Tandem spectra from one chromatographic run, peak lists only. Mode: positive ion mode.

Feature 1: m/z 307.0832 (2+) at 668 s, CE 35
strong (>30%): 130.204 269.680 275.628 298.535 355.086 484.107
medium (5-30%): 242.549 299.227 381.015 409.180 538.233
weak (<5%): 231.152 243.185 356.141

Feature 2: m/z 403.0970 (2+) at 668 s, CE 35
strong (>30%): 184.973 214.085 246.312 271.305 272.910 297.195 303.229 316.534 326.832 346.059 361.134 387.207
medium (5-30%): 320.443 359.078

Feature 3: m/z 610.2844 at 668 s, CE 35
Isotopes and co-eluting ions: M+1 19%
strong (>30%): 397.203 448.135
medium (5-30%): 195.118 236.246 365.197 368.194 398.266 436.180 449.153 577.209 578.203
weak (<5%): 224.201 366.271

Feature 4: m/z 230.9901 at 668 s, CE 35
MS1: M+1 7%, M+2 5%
strong (>30%): 185.139
medium (5-30%): 157.085 199.921 212.073 213.129 214.172
weak (<5%): 132.127 183.794 188.150

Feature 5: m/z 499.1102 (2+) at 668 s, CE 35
strong (>30%): 188.301 231.443 241.095 288.912 354.255 370.179 405.831 481.505 490.670
medium (5-30%): 337.479 352.092 352.761 467.689 468.672 480.749

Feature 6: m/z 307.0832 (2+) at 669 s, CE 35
strong (>30%): 130.157 269.612 275.585 298.592 355.073 484.068
medium (5-30%): 242.594 243.221 381.056 409.113 538.074
weak (<5%): 356.118

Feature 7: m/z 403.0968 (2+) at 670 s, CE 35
strong (>30%): 129.262 209.296 229.021 239.951 244.330 261.144 314.372 340.491 384.196 385.192 386.129
medium (5-30%): 361.963

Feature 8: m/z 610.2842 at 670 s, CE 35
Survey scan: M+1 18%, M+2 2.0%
strong (>30%): 397.207 448.152
medium (5-30%): 195.119 236.231 365.193 368.182 398.302 436.098 449.150 577.195 578.239
weak (<5%): 174.119 366.198 434.173

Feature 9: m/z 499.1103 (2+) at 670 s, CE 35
strong (>30%): 370.158 405.115 480.991 489.666
medium (5-30%): 188.302 202.959 238.057 241.023 290.141 352.100 408.762 463.946 698.162 791.485

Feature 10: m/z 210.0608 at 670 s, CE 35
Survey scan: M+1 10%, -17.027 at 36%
strong (>30%): 192.934
medium (5-30%): 174.947

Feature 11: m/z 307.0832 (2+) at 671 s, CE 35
strong (>30%): 130.161 269.674 275.584 298.569 355.030 484.117
medium (5-30%): 242.549 243.181 381.061 409.165 538.140
weak (<5%): 356.116 466.148

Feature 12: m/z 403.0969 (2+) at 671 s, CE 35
strong (>30%): 240.253 252.981 284.347 287.257 303.225 357.362 384.115 385.178
medium (5-30%): 187.249 228.103 272.552 329.398 361.194 382.188 387.465

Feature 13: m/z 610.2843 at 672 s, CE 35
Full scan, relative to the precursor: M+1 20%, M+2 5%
strong (>30%): 397.212 448.176
medium (5-30%): 195.072 236.127 365.246 368.141 398.229 436.066 449.215 577.175 578.278
weak (<5%): 174.137 224.146 366.330 437.234 592.208

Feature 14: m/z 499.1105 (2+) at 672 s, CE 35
strong (>30%): 241.120 370.051 405.067 462.864 481.182 681.759
medium (5-30%): 151.958 352.174 396.257 435.177 461.991 583.411 698.382

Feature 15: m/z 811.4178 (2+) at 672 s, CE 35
strong (>30%): 680.003 736.591
medium (5-30%): 665.808 666.435 680.828 722.307 723.059 727.656 737.478 788.009 793.586 1065.404 1066.523 1164.466 1165.484 1166.570 1221.494 1222.489
weak (<5%): 308.213 788.832 792.776 994.337 995.389 1223.409

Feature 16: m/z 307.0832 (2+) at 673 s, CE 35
strong (>30%): 130.073 242.692 269.567 275.604 298.557 355.087 484.116
medium (5-30%): 380.972 409.133 538.062
weak (<5%): 299.197 356.075 485.102

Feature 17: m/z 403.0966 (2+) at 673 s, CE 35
strong (>30%): 133.332 141.149 175.091 198.002 214.227 253.392 270.302 284.265 341.373 357.512 367.218 372.439 387.105
medium (5-30%): 338.976 384.720

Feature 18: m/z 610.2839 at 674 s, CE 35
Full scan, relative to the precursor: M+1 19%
strong (>30%): 397.203 448.190
medium (5-30%): 195.173 236.097 365.234 366.271 368.144 398.288 436.160 449.183 577.196 578.246
weak (<5%): 174.118 224.105 434.272 592.349

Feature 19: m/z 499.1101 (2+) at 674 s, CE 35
strong (>30%): 352.255 370.135 406.972 443.201 479.977 480.968
medium (5-30%): 240.353 241.163 264.226 284.475 290.948 408.992 830.542

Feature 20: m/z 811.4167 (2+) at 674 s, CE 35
strong (>30%): 680.130 736.667
medium (5-30%): 666.211 667.124 680.999 722.695 728.517 737.431 788.214 788.839 793.213 1065.485 1066.439 1164.483 1165.531 1221.429 1222.411
weak (<5%): 723.443 727.777 793.865 995.446 1166.552 1223.428

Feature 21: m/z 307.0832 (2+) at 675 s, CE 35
strong (>30%): 130.095 242.745 269.593 275.642 298.531 355.062 484.083
medium (5-30%): 299.229 409.026 538.122
weak (<5%): 231.106 356.145 380.959 466.247 485.150

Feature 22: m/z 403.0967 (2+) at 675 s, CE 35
strong (>30%): 196.255 223.377 259.937 270.291 282.208 384.500

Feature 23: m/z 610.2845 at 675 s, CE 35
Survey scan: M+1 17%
strong (>30%): 397.238 448.179
medium (5-30%): 195.186 236.163 365.196 368.173 398.208 436.175 449.158 577.234 578.323
weak (<5%): 174.120 224.130 366.262 434.287 592.144

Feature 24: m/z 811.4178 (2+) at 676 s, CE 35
strong (>30%): 680.050 736.330 737.112
medium (5-30%): 665.797 666.450 680.937 722.651 723.457 727.639 728.487 788.077 789.014 793.459 994.309 1065.404 1066.338 1164.469 1165.501 1166.415 1221.453 1222.501 1223.482
weak (<5%): 308.278 995.357

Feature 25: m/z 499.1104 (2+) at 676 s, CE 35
strong (>30%): 370.200 480.977
medium (5-30%): 159.281 233.654 241.073 249.205 284.066 297.975 350.258 352.083 411.015 486.606 809.242 848.733
weak (<5%): 408.887

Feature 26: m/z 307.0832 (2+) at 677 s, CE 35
strong (>30%): 130.118 275.639 298.582 355.058 484.030
medium (5-30%): 242.611 269.541 381.067 409.148 538.198
weak (<5%): 243.252 299.186

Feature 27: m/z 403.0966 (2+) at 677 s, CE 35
strong (>30%): 229.605 241.108 247.221 250.942 253.383 317.871 357.212 384.798
medium (5-30%): 132.332 174.570 195.378 240.289 283.231 296.428 314.359 329.088 359.511 360.976 387.262

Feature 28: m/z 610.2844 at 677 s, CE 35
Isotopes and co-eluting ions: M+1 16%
strong (>30%): 397.209 448.144
medium (5-30%): 195.173 236.105 365.190 368.189 398.314 436.178 449.268 577.271 578.370
weak (<5%): 174.155 366.262 437.143

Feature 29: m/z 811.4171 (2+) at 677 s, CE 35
strong (>30%): 666.025 679.769 680.473 736.260 737.027 1164.450
medium (5-30%): 308.234 666.961 722.397 723.069 727.699 787.994 788.914 793.165 794.026 994.384 995.497 1065.375 1066.395 1165.468 1166.509 1221.452 1222.462
weak (<5%): 456.112 658.059 671.368 681.453 728.580 780.527 1067.439 1136.485 1223.505

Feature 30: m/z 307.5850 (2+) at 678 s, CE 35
strong (>30%): 130.060 242.695 269.721 275.726 298.693 355.079 484.070
medium (5-30%): 244.054 280.026 356.118 409.104 485.074 538.053
weak (<5%): 131.038 231.144 357.185 381.003

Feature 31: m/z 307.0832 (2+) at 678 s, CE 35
strong (>30%): 130.096 269.631 275.647 298.563 355.066 484.087
medium (5-30%): 242.687 381.097 409.043 538.138
weak (<5%): 299.245

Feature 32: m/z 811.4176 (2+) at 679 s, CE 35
strong (>30%): 679.701 680.407 736.598
medium (5-30%): 665.980 666.987 722.633 727.716 737.468 788.038 793.485 1065.349 1066.333 1164.476 1165.479 1221.512 1222.495
weak (<5%): 308.303 671.141 723.423 788.996 792.728 994.400 1166.515 1223.521

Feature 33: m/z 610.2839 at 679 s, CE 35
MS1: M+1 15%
strong (>30%): 397.215 448.211
medium (5-30%): 195.077 236.241 365.142 366.322 368.134 398.230 436.042 449.182 577.267 578.274
weak (<5%): 174.208 224.247 434.226 592.198

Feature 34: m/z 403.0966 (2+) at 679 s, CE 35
strong (>30%): 173.254 183.146 204.083 223.317 229.009 245.316 252.169 266.369 268.631 287.100 318.981 325.057 339.564 384.020 385.077 647.397
medium (5-30%): 356.906

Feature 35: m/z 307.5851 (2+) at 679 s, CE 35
strong (>30%): 130.126 269.663 275.715 298.686 355.133 484.081
medium (5-30%): 242.724 244.026 356.143 380.987 409.222 485.030 538.119
weak (<5%): 131.153 260.699 280.091 466.111

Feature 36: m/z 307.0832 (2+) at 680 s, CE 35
strong (>30%): 130.147 242.665 269.655 275.594 298.601 355.049 484.106
medium (5-30%): 260.864 380.993 409.109 538.103
weak (<5%): 278.624

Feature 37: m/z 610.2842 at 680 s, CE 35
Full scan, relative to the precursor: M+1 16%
strong (>30%): 397.187 448.139
medium (5-30%): 195.133 236.245 365.178 366.261 368.125 398.198 436.169 449.139 577.211 578.309
weak (<5%): 592.336

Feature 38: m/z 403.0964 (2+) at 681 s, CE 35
strong (>30%): 148.007 201.488 240.061 288.060 310.894 346.099 357.644 371.162 377.892 384.990 386.219
medium (5-30%): 145.047 196.367 255.245 366.599

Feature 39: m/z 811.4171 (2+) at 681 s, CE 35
strong (>30%): 680.095 736.343 736.961
medium (5-30%): 308.185 665.776 666.490 680.991 722.626 723.526 727.655 788.140 788.994 793.066 994.422 995.344 1065.398 1066.349 1164.494 1165.502 1221.457 1222.499
weak (<5%): 456.273 671.958 714.494 728.455 793.932 1166.482 1223.563

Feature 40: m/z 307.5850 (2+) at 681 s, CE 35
strong (>30%): 130.102 242.694 275.718 298.653 355.041 484.047
medium (5-30%): 244.073 269.726 280.003 356.019 381.131 409.074 485.169 538.174
weak (<5%): 131.116

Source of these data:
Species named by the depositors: Spinacia oleracea
MS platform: LTQ-FT (Thermo Fisher Scientific)
This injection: treatment: UV cut film; organism: Spinacia oleracea; tissue: leaf; cultivar: Wasesaradaakari
Accession: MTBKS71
